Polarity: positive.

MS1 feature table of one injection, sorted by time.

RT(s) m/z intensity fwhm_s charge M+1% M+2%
674 167.996 4.1e0 4 - - -
675 128.952 2.7e1 5 - - -
675 113.019 1.4e1 6 - - -
675 178.993 3.0e0 3 - - -
676 568.231 4.1e0 3 - - -
676 185.993 3.0e0 4 - - -
677 169.980 1.1e1 4 - - -
677 157.097 2.0e0 5 - - -
677 111.520 2.5e1 6 - - -
677 261.223 5.1e0 2 - - -
677 596.330 3.0e0 4 - - -
678 130.017 7.1e0 5 - - -
678 505.264 2.7e1 6 - - -
678 140.995 1.7e1 3 - - -
678 245.874 4.1e0 4 - - -
678 113.296 2.0e0 5 - - -
679 130.970 3.1e1 11 - - -
679 115.970 2.4e1 6 - - -
679 145.959 1.1e1 4 - - -
679 130.013 1.0e1 3 - - -
679 213.884 8.1e0 3 - - -
679 163.999 5.1e0 7 - - -
680 488.247 1.9e1 9 - - -
680 582.206 2.0e0 4 - - -
680 469.240 3.4e1 7 - - -
680 144.987 1.0e1 7 - - -
680 480.290 9.1e0 4 - - -
680 506.258 4.1e0 4 - - -
681 101.509 8.1e0 12 - - -
681 674.223 3.0e0 2 - - -
681 575.287 2.0e0 3 - - -
681 119.957 3.0e0 5 - - -
682 130.968 2.4e1 6 - - -
682 140.994 2.2e1 7 - - -
682 113.520 3.0e0 5 - - -
682 471.144 8.1e0 5 - - -
682 101.070 6.1e0 4 - - -
682 289.635 4.3e0 4 - - -
682 102.125 3.0e0 5 - - -
683 184.989 2.6e1 4 - - -
